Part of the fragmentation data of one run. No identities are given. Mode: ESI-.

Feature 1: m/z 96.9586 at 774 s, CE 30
78.9574	79
79.9557	4
96.9584	100

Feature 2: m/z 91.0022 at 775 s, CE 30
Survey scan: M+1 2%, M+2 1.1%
59.6012	28
60.8391	34
62.5140	29
69.9799	100
70.5666	30
73.7691	33
79.4784	30

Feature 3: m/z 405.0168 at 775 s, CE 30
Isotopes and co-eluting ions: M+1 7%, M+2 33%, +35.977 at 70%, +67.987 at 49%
162.8381	13
240.9883	21
254.9856	32
258.9996	6
260.9955	81
278.9843	10
281.0016	100
282.0053	7
284.9752	8
301.0114	24
304.9846	13
316.9819	8
324.9941	20
345.0003	13

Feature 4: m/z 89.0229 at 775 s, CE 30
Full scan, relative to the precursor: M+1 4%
50.9971	8
59.0125	8
69.8928	40
89.0232	100

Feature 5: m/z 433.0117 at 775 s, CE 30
242.1743	29
249.0147	65
269.0189	64
272.9965	18
281.0018	18
288.9915	100
304.9846	23
306.9797	28
308.9997	65
329.0042	44
332.9910	19
352.9830	38
372.9932	55
392.9827	25

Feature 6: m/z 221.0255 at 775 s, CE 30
71.9321	5
87.9238	4
89.0034	7
92.9939	8
103.9190	12
131.0123	7
145.0285	8
154.9916	12
174.0221	38
175.0193	100
176.0185	6
185.8743	6
192.9900	4
203.0149	4

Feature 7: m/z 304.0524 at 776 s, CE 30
130.0167	11
172.0318	10
173.0268	83
174.0242	100
175.0191	15
216.9902	20
243.0309	13
244.9826	37
261.0398	10
264.9916	38
282.9791	25
284.9980	14
286.0408	50
287.0395	67

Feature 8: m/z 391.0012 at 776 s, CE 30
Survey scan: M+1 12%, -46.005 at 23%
69.8824	18
112.9849	5
216.9905	7
252.9901	4
264.9925	6
266.9875	100
267.9881	4
286.9931	83
290.9868	5
304.9795	6
307.0001	9
330.9828	11
350.9912	9
370.9925	11

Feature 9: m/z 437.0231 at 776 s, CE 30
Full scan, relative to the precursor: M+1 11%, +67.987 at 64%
112.9837	9
252.9901	21
266.9881	24
272.9961	100
286.9890	9
290.9868	8
293.0028	92
313.0114	33
316.9819	13
332.9794	13
336.9920	12
356.9987	11
376.9879	12
403.1357	7

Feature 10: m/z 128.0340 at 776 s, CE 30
80.9129	32
124.7186	31
128.0345	100

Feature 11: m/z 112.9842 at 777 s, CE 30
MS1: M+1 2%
68.9943	100
71.1055	3
112.9837	4

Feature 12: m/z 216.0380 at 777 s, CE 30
59.0288	2
85.0125	5
86.0085	10
87.0052	6
129.8580	2
143.0349	3
171.0303	5
171.8073	2
174.8482	2
176.9949	2
197.0033	4
198.0275	4
199.0224	6
216.0385	100

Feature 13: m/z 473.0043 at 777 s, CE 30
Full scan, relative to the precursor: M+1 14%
74.8985	7
128.9963	6
134.0232	9
265.0129	6
278.9843	8
300.9878	6
306.9848	6
326.9871	7
328.9817	100
329.9856	6
333.9671	6
348.9902	47
352.9830	7
392.9827	7

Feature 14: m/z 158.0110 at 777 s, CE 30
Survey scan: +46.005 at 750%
87.0052	3
92.9939	7
97.0645	5
102.9869	8
107.9717	3
113.0601	4
114.9878	13
129.0199	9
130.0154	100
131.0123	95
158.0109	24

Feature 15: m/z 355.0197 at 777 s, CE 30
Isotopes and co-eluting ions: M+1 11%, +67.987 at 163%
108.9887	14
204.9876	43
210.9986	46
228.9902	25
231.0048	100
246.9995	14
251.0132	33
266.9872	48
270.9798	31
274.9969	26
294.9790	99
306.9848	17
314.9851	94
334.9941	40

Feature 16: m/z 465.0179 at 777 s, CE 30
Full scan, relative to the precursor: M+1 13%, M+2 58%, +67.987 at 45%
61.9585	15
134.8853	14
261.0118	31
272.9965	38
281.0197	30
293.0029	20
300.9928	100
318.9826	21
320.9979	75
336.9920	21
341.0055	53
344.9881	18
353.1215	15
364.9867	25

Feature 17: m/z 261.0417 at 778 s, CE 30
129.0199	26
130.0154	100
131.0124	63
216.0388	3
217.0330	17
218.0311	26
219.0269	4
243.0309	9
244.0259	7
261.0394	10

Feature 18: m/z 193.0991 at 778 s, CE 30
78.9572	8
90.9321	10
102.9473	2
128.9949	2
130.0168	8
131.0119	20
146.9221	2
152.9960	5
162.8381	3
173.0033	3
174.0244	3
175.0216	3
176.0185	4
193.0994	100

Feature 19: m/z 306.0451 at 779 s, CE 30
130.0154	12
131.0125	20
173.0268	15
174.0223	94
175.0194	100
244.0253	9
244.9824	10
262.0385	17
263.0358	10
264.9873	9
266.9872	37
287.0392	23
288.0339	69
289.0335	25

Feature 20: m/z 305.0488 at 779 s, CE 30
130.0168	14
131.0125	11
173.0271	37
174.0221	100
175.0192	48
216.9872	14
244.9829	31
261.0400	13
262.0388	15
264.9871	28
284.9942	11
286.0420	12
287.0396	55
288.0338	41

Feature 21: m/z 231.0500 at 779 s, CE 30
86.0085	5
87.0052	4
99.9244	7
100.0249	3
101.0036	2
115.9194	6
143.9511	2
144.9225	4
170.9858	3
182.9880	3
187.8708	4
190.9916	6
210.9993	11
231.0484	100

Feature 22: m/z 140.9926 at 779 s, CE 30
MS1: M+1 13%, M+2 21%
70.2332	100
110.8989	23
114.9571	22
115.7302	21

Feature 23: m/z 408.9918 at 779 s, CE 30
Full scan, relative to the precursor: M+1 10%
112.9837	5
220.0823	4
220.9831	6
252.9901	4
265.0088	8
285.0163	7
300.9928	6
304.9838	100
305.9873	5
324.9885	13
328.9872	12
348.9914	9
368.9742	7
388.9863	5

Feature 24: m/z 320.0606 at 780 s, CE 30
131.0123	32
174.0225	77
175.0191	100
188.0395	44
189.0365	65
232.9858	36
254.9866	39
258.9996	34
260.9958	35
278.9861	84
281.0018	38
288.0340	34
298.9919	40
302.0489	82

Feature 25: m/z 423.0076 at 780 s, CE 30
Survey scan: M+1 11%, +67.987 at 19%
60.9135	3
72.0486	9
112.9837	5
254.9866	5
278.9880	71
298.9912	100
299.9948	6
316.9979	4
319.0005	27
342.9791	8
362.9912	13
402.9976	8

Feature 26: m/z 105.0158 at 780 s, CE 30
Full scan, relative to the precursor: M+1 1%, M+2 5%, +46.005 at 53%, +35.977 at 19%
59.2770	78
70.3590	65
81.2453	79
94.7537	94
105.0159	100

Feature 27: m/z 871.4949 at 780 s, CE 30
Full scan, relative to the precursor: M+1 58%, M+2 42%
98.9183	87
162.1680	94
269.1696	92
333.3370	95
385.2872	98
457.4081	100
502.0885	99
548.3264	91

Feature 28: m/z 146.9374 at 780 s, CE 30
57.2846	31
68.9943	35
70.9182	100
92.1852	36
98.7952	36
102.9473	85

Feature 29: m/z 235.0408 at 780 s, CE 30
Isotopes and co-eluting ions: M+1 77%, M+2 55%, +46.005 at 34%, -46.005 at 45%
87.9238	9
102.0037	19
102.9998	100
103.9191	17
146.9373	10
151.0000	12
159.0062	22
174.0222	15
188.0393	26
189.0366	55
194.9863	18
214.9945	53
217.0328	59
218.0315	61

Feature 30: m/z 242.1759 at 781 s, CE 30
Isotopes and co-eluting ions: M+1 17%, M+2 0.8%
146.9593	1
174.9557	1
181.1588	12
182.1620	1
198.1862	1
202.9930	1
223.0003	1
224.1639	3
225.1477	35
226.1542	3
242.1778	100

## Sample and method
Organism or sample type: Homo sapiens
Mass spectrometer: Agilent 6545 QTOF
Sample: genotype: KDM2B knockdown (shKDM2B); extract: 80% methanol; strain: MDA-MB-231; material: breast cancer cells; chromatography: Reversed phase; Agilent InfityLab Poroshell 120 SB-C18 (100 x 2.1mm, 2.7um)
Data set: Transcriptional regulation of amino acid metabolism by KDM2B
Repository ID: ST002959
